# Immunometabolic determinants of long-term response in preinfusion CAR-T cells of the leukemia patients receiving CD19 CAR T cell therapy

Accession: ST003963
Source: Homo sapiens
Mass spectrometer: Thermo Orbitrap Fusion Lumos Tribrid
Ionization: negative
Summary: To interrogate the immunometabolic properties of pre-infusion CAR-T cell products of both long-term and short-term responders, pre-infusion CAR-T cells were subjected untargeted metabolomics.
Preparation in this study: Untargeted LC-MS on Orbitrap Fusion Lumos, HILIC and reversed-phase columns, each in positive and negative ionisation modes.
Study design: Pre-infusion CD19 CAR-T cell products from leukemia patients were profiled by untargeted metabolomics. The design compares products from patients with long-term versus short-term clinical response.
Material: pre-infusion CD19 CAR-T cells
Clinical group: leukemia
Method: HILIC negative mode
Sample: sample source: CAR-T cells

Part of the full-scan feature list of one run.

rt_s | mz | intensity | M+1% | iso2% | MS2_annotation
185 | 134.047 | 4.8e5 | - | - | Adenine, C5H5N5 [M-H]-
189 | 202.090 | 4.0e5 | - | - |
191 | 122.976 | 3.5e5 | - | - | C2H3O4S-
193 | 122.976 | 3.8e5 | - | - | C2H3O4S-
194 | 75.009 | 4.2e5 | - | - |
194 | 115.040 | 3.7e5 | 7 | - |
194 | 134.047 | 4.9e5 | - | - | C5H5N5 [M-H]-
199 | 116.928 | 2.4e6 | - | - |
199 | 122.976 | 4.0e5 | - | - | C2H3O4S-
200 | 134.047 | 4.9e5 | - | - | C5H5N5 [M-H]-
209 | 116.929 | 2.1e6 | - | - |
211 | 202.064 | 3.8e5 | - | - |
214 | 202.090 | 4.4e5 | - | - |
216 | 135.945 | 2.0e6 | - | - |
220 | 202.089 | 3.8e5 | - | - |
221 | 164.043 | 6.5e5 | - | - |
223 | 122.976 | 3.6e5 | - | - | C2H3O4S-
224 | 119.017 | 7.8e5 | - | - |
224 | 202.090 | 4.5e5 | - | - |
226 | 75.009 | 3.8e5 | - | - |
228 | 75.009 | 3.6e5 | - | - |
228 | 202.090 | 4.4e5 | - | - |
237 | 75.009 | 3.6e5 | - | - |
239 | 202.090 | 4.4e5 | - | - |
240 | 202.064 | 4.3e5 | - | - |
247 | 112.986 | 4.4e6 | - | - |
247 | 202.090 | 3.8e5 | - | - |
252 | 202.090 | 3.6e5 | - | - |
252 | 87.009 | 3.5e5 | 7 | - |
252 | 112.986 | 4.2e6 | - | - |
254 | 135.031 | 1.0e6 | - | - | C5H3N4O-
255 | 75.009 | 4.2e5 | - | - |
259 | 87.009 | 4.0e5 | - | - |
259 | 75.009 | 3.8e5 | - | - |
262 | 234.976 | 4.0e5 | 6 | - |
262 | 122.084 | 4.0e5 | - | - |
265 | 112.986 | 3.9e6 | - | - |
265 | 119.017 | 7.2e5 | - | - |
267 | 155.002 | 8.9e5 | - | - |
267 | 87.009 | 5.3e5 | - | - |
268 | 141.017 | 6.7e5 | 6 | - |
268 | 202.090 | 3.7e5 | - | - |
281 | 135.031 | 1.6e6 | 5 | - | C5H3N4O-
283 | 134.047 | 1.1e6 | - | - | Adenine, C5H5N5 [M-H]-
289 | 207.085 | 1.5e6 | 10 | - |
289 | 98.025 | 3.9e5 | - | - |
298 | 245.093 | 5.0e5 | 15 | - | C13H13N2O3-
305 | 155.002 | 5.6e5 | - | - |
305 | 119.017 | 5.1e5 | - | - |
306 | 172.958 | 7.6e5 | - | - |
306 | 232.925 | 6.9e5 | - | - |
306 | 217.003 | 4.3e5 | 7 | - |
309 | 170.833 | 6.0e5 | 4 | 59 |
309 | 168.836 | 4.2e5 | - | - |
310 | 255.822 | 2.6e6 | - | - |
310 | 257.819 | 2.4e6 | - | - |
310 | 245.093 | 1.2e6 | 14 | - | N-Acetyltryptophan, C13H14N2O3 [M-H]-
310 | 259.816 | 8.0e5 | - | - |
310 | 263.950 | 5.3e5 | 10 | 31 |
311 | 153.869 | 4.0e5 | - | - |
311 | 135.945 | 3.6e5 | - | - |
311 | 197.808 | 1.8e6 | 2 | 47 |
311 | 195.811 | 1.5e6 | - | - |
311 | 92.928 | 5.4e5 | - | - |
311 | 164.839 | 3.9e5 | - | - |
311 | 162.842 | 3.8e5 | - | - |
311 | 94.925 | 3.8e5 | - | - |
325 | 160.842 | 1.6e6 | - | - |
325 | 162.839 | 1.4e6 | - | - |
325 | 164.836 | 4.5e5 | - | - |
327 | 89.024 | 1.4e6 | - | - | C3H5O3-
328 | 267.073 | 9.0e5 | 10 | - |
330 | 89.024 | 1.7e6 | - | - |
334 | 88.004 | 1.4e6 | - | - |
334 | 151.071 | 1.3e6 | - | - |
334 | 121.045 | 1.2e6 | 4 | - |
334 | 102.020 | 4.2e5 | - | - | C3H4NO3-
334 | 112.999 | 8.9e5 | - | - |
337 | 206.101 | 6.5e5 | 12 | - |
337 | 70.946 | 3.6e5 | - | - |
338 | 75.009 | 1.3e6 | 2 | - |
338 | 128.035 | 9.2e5 | - | - | C5H6NO3-
338 | 116.035 | 3.5e5 | 5 | - |
342 | 134.895 | 3.8e6 | - | - |
342 | 197.808 | 1.7e6 | 2 | 46 |
342 | 195.811 | 1.3e6 | - | - |
342 | 136.892 | 1.3e6 | - | - |
342 | 135.895 | 4.6e5 | 5 | 32 |
343 | 92.928 | 1.3e6 | - | - |
343 | 94.925 | 9.4e5 | - | - |
343 | 155.002 | 7.0e5 | - | - |
343 | 153.869 | 6.5e5 | - | - |
343 | 345.059 | 5.2e5 | 10 | 31 |
343 | 286.912 | 4.6e5 | - | - |
343 | 194.906 | 3.6e5 | - | - |
343 | 191.020 | 3.5e5 | - | - |
343 | 116.929 | 9.1e5 | - | - |
343 | 155.866 | 4.2e5 | - | - |
344 | 119.017 | 4.1e5 | - | - |
344 | 255.822 | 1.9e6 | - | - |
